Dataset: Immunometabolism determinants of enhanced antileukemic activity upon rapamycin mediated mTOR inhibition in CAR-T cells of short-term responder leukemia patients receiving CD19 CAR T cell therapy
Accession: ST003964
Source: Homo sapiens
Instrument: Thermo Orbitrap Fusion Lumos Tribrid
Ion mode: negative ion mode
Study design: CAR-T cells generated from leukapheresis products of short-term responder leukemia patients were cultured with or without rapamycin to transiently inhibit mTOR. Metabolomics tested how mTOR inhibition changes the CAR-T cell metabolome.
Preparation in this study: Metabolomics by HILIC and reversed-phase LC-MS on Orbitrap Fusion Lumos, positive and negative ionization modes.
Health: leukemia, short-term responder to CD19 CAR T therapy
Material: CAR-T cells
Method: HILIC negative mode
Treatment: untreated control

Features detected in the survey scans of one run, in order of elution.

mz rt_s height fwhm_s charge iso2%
96.977 328 6.5e4 131 - -
150.002 328 4.1e4 92 - -
122.088 330 7.0e4 19 - -
122.087 330 5.7e4 17 - -
116.934 332 8.5e4 4 - -
121.078 332 2.1e5 46 - -
123.087 333 4.6e5 46 - -
287.970 333 6.6e4 28 - -
123.975 333 1.6e5 113 - -
122.971 333 1.3e5 17 - -
121.992 333 5.0e4 183 - -
351.065 334 7.4e4 34 - -
116.043 334 4.2e4 50 - -
87.009 335 5.8e5 3 - -
290.037 335 1.8e5 36 - -
753.564 335 4.9e4 37 - -
122.978 336 2.0e5 23 - -
145.051 336 1.3e5 73 - -
124.088 337 7.9e4 32 - -
122.089 337 6.5e4 17 - -
92.025 339 1.3e5 19 - -
136.028 339 5.8e4 18 - -
122.986 339 4.7e4 18 - -
116.934 340 9.7e4 12 - -
287.979 340 2.4e5 28 - -
122.981 340 1.6e5 34 - -
166.099 340 4.5e4 73 - -
72.009 341 5.5e4 79 - -
122.089 343 6.1e4 9 - -
158.947 343 4.2e4 4 - -
724.528 344 1.3e5 36 - -
726.545 344 8.6e4 18 1 -
144.030 345 1.2e5 83 - -
122.971 345 1.1e5 34 - -
112.981 346 5.9e4 8 - -
776.582 346 5.7e4 19 - -
788.526 346 4.2e4 19 - -
790.540 347 7.0e4 13 - -
112.990 348 1.0e5 25 - -
158.947 349 5.5e4 18 - -
112.990 349 9.3e4 18 - -
298.047 349 5.0e4 117 - -
200.002 350 8.3e4 37 - -
725.533 352 6.7e4 19 - -
728.561 352 5.7e4 25 - -
158.948 352 4.2e4 7 - -
767.544 353 2.8e5 16 - -
287.970 353 5.1e4 3 - -
790.561 353 1.7e5 18 - -
116.934 353 9.6e4 8 - -
114.921 355 5.0e4 27 - -
764.525 355 1.6e5 15 1 -
791.565 355 7.7e4 21 - -
794.574 355 6.4e4 15 - -
226.012 356 5.7e4 75 - -
700.530 359 2.5e5 17 1 14
116.934 359 9.9e4 9 - -
123.020 359 5.4e4 46 - -
225.150 359 4.3e4 8 - -
337.311 359 4.3e4 160 - -
792.576 360 1.7e5 14 1 -
115.040 360 3.6e5 94 - -
698.514 360 5.1e4 19 - -
288.009 362 1.2e5 39 - -
762.509 362 4.5e4 18 - -
122.980 362 1.6e5 18 - -
116.934 363 1.0e5 6 - -
142.982 363 5.4e4 84 - -
158.947 363 5.1e4 6 - -
475.966 364 4.4e4 34 - -
778.562 365 4.2e4 11 - -
122.981 366 1.2e5 17 - -
165.077 366 3.3e5 21 - -
768.553 367 1.5e5 34 - -
750.567 367 4.7e4 9 - -
122.971 368 9.8e4 21 - -
112.981 368 8.5e4 10 - -
179.997 368 3.6e5 33 - -
153.067 368 1.2e5 46 - -
205.029 368 8.7e4 60 - -
112.982 368 7.9e4 4 - -
770.570 369 7.9e4 23 - -
371.066 369 6.1e4 168 - -
112.993 369 4.2e4 19 - -
739.513 369 5.7e4 14 - -
122.971 370 9.4e4 4 - -
769.559 370 6.6e4 25 - -
116.924 370 4.8e4 11 - -
764.546 371 1.7e5 11 1 -
152.002 371 1.1e5 30 - -
672.499 371 5.1e4 22 - -
738.509 371 1.2e5 14 - -
193.160 371 6.5e4 325 - -
158.946 372 5.4e4 9 - -
283.246 372 4.3e4 143 - -
116.934 372 1.1e5 14 - -
112.990 373 1.1e5 30 - -
288.024 373 4.3e4 42 - -
122.971 374 8.3e4 32 - -
114.921 374 4.5e4 17 - -
278.176 375 4.6e4 32 - -
353.216 376 7.2e4 70 - -
222.901 377 9.1e4 54 - -
260.997 377 4.6e4 253 - -
96.009 378 4.6e4 117 - -
114.921 378 4.4e4 7 - -
201.113 379 1.0e5 94 - -
702.545 380 4.6e4 24 - -
235.076 381 3.2e5 42 - -
160.935 381 1.7e5 75 - -
116.934 382 1.1e5 17 - -
112.990 383 1.0e5 22 - -
158.947 383 5.4e4 10 - -
742.540 383 5.4e5 22 1 -
262.087 383 4.0e5 38 - -
339.327 383 4.8e4 237 - -
236.971 383 4.2e4 7 - -
136.892 384 5.6e4 65 - -
744.555 384 4.5e5 19 1 16
740.525 384 9.4e4 20 1 -
122.972 387 4.8e4 6 - -
114.920 387 4.4e4 5 - -
263.090 387 4.8e4 26 - -
287.979 388 2.0e5 75 - -
88.015 388 4.8e4 99 - -
255.968 390 2.9e5 44 1 -
171.986 390 8.3e4 31 - -
112.004 390 4.3e4 57 - -
114.921 391 4.2e4 4 - -
288.024 392 4.3e4 3 - -
197.007 393 6.0e4 24 - -
89.013 393 5.4e4 44 - -
112.990 394 1.3e5 20 - -
173.082 394 7.0e4 67 - -
265.057 395 2.1e5 40 - -
717.528 396 1.2e5 20 - -
160.937 396 9.6e4 26 - -
341.196 396 4.1e4 45 - -
212.002 396 1.1e5 30 - -
714.509 396 8.3e4 21 1 -
126.905 397 4.5e4 47 - -
88.012 398 2.2e5 53 - -
169.012 398 1.7e5 46 - -
134.895 398 1.5e5 67 - -
112.981 399 7.9e4 11 - -
247.843 399 4.9e4 87 - -
103.040 399 4.9e5 46 - -
207.953 399 6.7e4 71 - -
126.056 399 4.9e4 257 - -
716.525 401 2.8e5 21 - -
122.980 401 6.0e4 29 - -
166.062 401 4.2e4 26 - -
144.967 402 4.7e4 31 - -
74.033 403 4.4e4 121 - -
339.200 403 5.9e5 98 - -
312.172 403 2.7e5 87 - -
298.156 403 1.2e5 84 - -
285.888 403 7.2e4 70 - -
197.093 403 7.1e4 91 - -
249.186 403 4.8e4 201 - -
163.941 403 4.3e4 95 - -
267.091 404 1.8e5 227 - -
114.921 404 5.4e4 30 - -
325.166 404 5.3e4 198 - -
214.145 404 4.6e4 90 - -
241.996 405 1.4e5 114 - -
213.077 405 5.1e4 113 - -
201.906 405 5.0e4 94 - -
341.179 405 4.7e4 87 - -
257.103 405 4.6e4 238 - -
215.002 406 2.0e5 37 - -
310.202 406 8.3e4 93 - -
337.236 406 8.1e4 53 - -
405.268 406 4.9e4 88 - -
76.970 406 1.1e5 353 - -
216.854 406 4.8e4 79 - -
297.153 407 5.8e5 93 - -
116.934 407 1.2e5 11 - -
378.154 408 6.1e4 42 - -
157.123 408 4.9e4 70 - -
365.267 409 1.6e5 71 - -
245.845 409 4.2e4 34 - -
417.212 409 4.2e4 63 - -
121.030 410 4.5e5 90 - -
225.062 412 4.4e4 25 - -
288.010 413 7.5e4 15 - -
278.185 413 4.8e4 95 - -
171.078 413 1.5e5 94 - -
375.179 413 1.1e5 35 - -
254.961 413 4.7e4 32 - -
333.156 413 4.2e4 63 - -
139.015 414 6.6e4 107 - -
688.494 414 6.0e4 20 - -
128.035 414 5.0e4 107 - -
209.046 414 2.5e5 27 - -
317.161 414 5.4e4 102 - -
351.221 414 4.6e4 97 - -
285.207 415 7.9e4 99 - -
242.995 415 6.2e4 69 - -
242.103 416 7.3e4 104 - -
237.109 416 1.1e5 328 - -
213.017 417 3.0e5 70 - -
265.075 417 2.2e5 120 - -
256.961 417 8.8e4 47 - -
116.972 417 7.5e4 69 - -
95.014 417 6.4e4 58 - -
295.085 417 5.6e4 82 - -
158.942 417 4.3e4 5 - -
327.164 417 4.1e4 59 - -
295.182 417 7.6e4 325 - -
110.025 418 9.3e4 108 - -
111.031 418 5.0e4 242 - -
220.147 418 1.9e5 245 - -
113.036 418 4.4e4 178 - -
139.051 418 4.2e4 42 - -
485.000 419 5.5e4 95 - -
199.170 419 4.7e4 216 - -
160.937 419 7.3e4 18 - -
243.180 419 4.3e4 84 - -
173.046 420 6.2e4 132 - -
214.833 420 5.1e4 138 - -
129.019 421 3.6e5 76 - -
237.062 421 1.0e5 54 - -
71.014 421 8.9e4 73 - -
225.008 421 4.2e4 156 - -
223.082 421 6.7e4 17 - -
346.260 421 6.5e4 142 - -
305.987 421 5.6e4 48 - -
212.835 421 5.1e4 47 - -
341.270 421 5.1e4 93 - -
209.155 421 4.9e4 241 - -
217.012 422 4.9e4 127 - -
225.150 422 4.2e4 62 - -
109.041 422 1.7e5 54 - -
346.000 422 5.0e4 58 - -
164.058 422 4.5e4 16 - -
311.223 423 4.8e4 49 - -
133.051 424 5.9e4 115 - -
180.038 424 5.0e4 44 - -
125.036 424 4.3e4 56 - -
157.062 424 5.3e5 31 1 -
299.187 424 4.2e4 123 - -
99.009 425 5.7e5 69 - -
177.040 425 3.9e5 61 - -
285.979 425 1.2e5 52 - -
111.009 425 9.8e4 71 - -
261.074 425 7.0e4 39 - -
162.042 425 6.7e4 33 - -
471.224 425 4.5e4 46 - -
116.934 425 1.4e5 14 - -
268.130 425 8.4e4 79 - -
120.020 426 5.7e4 115 - -
156.991 427 1.4e5 118 - -
120.017 427 7.1e4 130 - -
114.936 428 3.1e5 132 - -
116.934 430 1.5e5 5 - -
143.046 430 5.5e4 66 - -
121.014 430 5.5e4 105 - -
154.099 431 1.3e5 301 - -
159.030 432 5.2e5 67 - -
761.583 433 2.5e5 27 1 22
116.934 433 1.2e5 24 - -
764.558 433 4.8e4 18 - -
288.010 435 4.2e4 14 - -
97.030 435 8.2e4 62 - -
175.981 437 4.5e4 47 - -
221.031 437 8.1e4 83 - -
243.968 437 7.3e4 24 - -
160.937 437 5.9e4 9 - -
327.956 437 4.5e4 19 - -
291.989 438 5.8e5 25 - -
291.033 438 9.3e4 38 - -
202.026 438 8.0e4 20 - -
235.974 438 4.6e4 33 - -
582.379 438 4.3e4 35 - -
227.950 439 9.4e4 16 - -
223.954 439 2.4e5 23 - -
239.970 439 1.3e5 30 - -
232.976 439 8.4e4 30 - -
226.979 439 6.0e4 35 - -
218.922 439 5.6e4 25 - -
220.996 439 4.4e4 37 - -
114.921 439 4.1e4 8 - -
244.965 440 2.8e5 24 - -
276.936 440 1.4e5 21 - -
238.969 440 6.1e4 24 - -
292.992 440 5.7e4 21 - -
399.889 440 4.3e4 26 - -
381.915 440 4.2e4 19 - -
267.934 441 6.6e4 27 - -
235.979 441 6.5e4 23 - -
280.932 441 6.1e4 19 - -
160.033 441 4.1e4 52 - -
236.971 441 4.0e5 31 - -
299.006 441 6.1e4 46 - -
278.933 442 8.8e4 24 - -
118.918 442 6.7e4 49 - -
201.026 443 3.0e5 29 - -
240.036 443 2.0e5 48 - -
225.951 443 1.5e5 17 - -
217.960 443 1.1e5 17 - -
231.979 443 6.5e4 34 - -
219.956 443 4.5e4 16 - -
236.078 443 5.3e4 59 - -
203.023 443 4.3e4 27 - -
218.006 444 1.3e5 40 - -
288.899 444 4.1e4 36 - -
166.015 444 4.1e4 63 - -
170.833 445 2.2e5 42 - -
219.978 445 1.5e5 42 - -
168.836 445 1.4e5 42 - -
172.831 445 1.3e5 42 - -
241.968 445 4.3e4 33 - -
160.937 445 4.9e4 5 - -
224.871 445 4.9e4 22 - -
236.992 445 4.2e4 33 - -
276.066 446 1.9e5 20 - -
174.829 446 5.6e4 42 - -
197.852 447 3.2e5 35 1 52
195.855 447 2.7e5 35 - -
124.984 447 1.0e5 45 - -
222.874 447 5.3e4 24 - -
146.966 447 5.0e5 50 - -
201.848 447 6.6e4 34 - -
243.899 448 1.9e5 39 - -
161.914 448 1.2e5 90 - -
143.991 448 1.1e5 92 - -
209.949 450 4.4e4 32 - -
160.937 450 4.2e4 5 - -
119.947 454 8.3e4 87 - -
245.895 454 8.0e4 35 - -
192.959 454 6.8e4 46 - -
543.054 454 4.3e4 54 - -
225.927 456 9.2e4 35 - -
216.880 457 5.5e4 39 - -
118.927 457 5.5e4 5 - -
214.995 457 4.1e4 10 - -
114.031 458 2.8e5 10 - -
158.034 458 4.8e4 9 - -
193.013 458 4.1e4 10 - -
97.004 459 2.3e5 10 - -
220.032 459 9.1e4 10 - -
272.978 459 4.5e4 9 - -
239.040 460 1.1e5 10 - -
242.014 460 9.0e4 10 - -
315.026 460 6.1e4 9 - -
337.063 460 4.2e4 7 - -
288.102 461 3.2e5 12 1 6
96.960 461 5.0e4 40 - -
498.290 462 6.0e4 11 1 -
116.934 463 9.2e4 12 - -
272.883 468 7.8e4 22 - -
313.931 469 1.1e5 18 - -
116.934 470 8.4e4 13 - -
286.912 470 4.8e4 26 - -
425.124 473 4.8e4 70 - -
292.061 476 9.3e4 114 - -
763.598 479 1.3e5 4 1 -
207.086 480 9.7e4 6 - -
265.019 480 5.9e4 6 - -
83.025 481 1.1e5 27 - -
214.022 481 1.1e5 6 - -
116.934 482 7.7e4 9 - -
103.040 483 2.1e5 28 - -
764.557 483 1.3e5 5 1 -
687.546 484 1.1e5 4 1 -
737.538 484 7.5e4 4 1 37
202.108 485 6.1e4 5 - -
759.567 485 4.1e4 4 - -
733.552 486 7.4e4 3 1 -
124.984 488 5.5e4 22 - -
197.852 488 1.3e5 22 - -
195.855 488 1.0e5 21 - -
199.850 488 6.8e4 21 - -
225.927 490 4.5e4 10 - -
116.934 492 6.9e4 2 - -
254.063 492 4.5e4 49 - -
184.987 493 8.8e4 5 - -
209.969 494 1.2e5 12 - -
79.957 496 2.9e5 12 - -
224.917 496 1.0e5 11 - -
116.934 496 6.9e4 5 - -
126.987 496 2.4e5 11 - -
582.379 496 1.1e5 4 1 -
106.981 496 7.0e4 10 - -
298.957 497 5.9e4 11 - -
125.991 498 4.7e4 10 - -
580.363 498 4.6e4 4 - -
248.080 498 7.2e4 17 2 -
116.934 498 6.7e4 4 - -
192.067 499 6.0e4 5 - -
554.347 500 9.3e4 4 1 -
497.168 500 7.5e4 17 1 -
151.061 501 2.0e5 8 - -
500.279 502 8.3e4 5 1 -
273.979 502 7.4e4 38 - -
137.987 502 6.7e4 19 - -
788.546 504 4.6e4 11 1 -
232.925 504 2.1e5 28 - -
278.001 504 1.2e5 28 - -
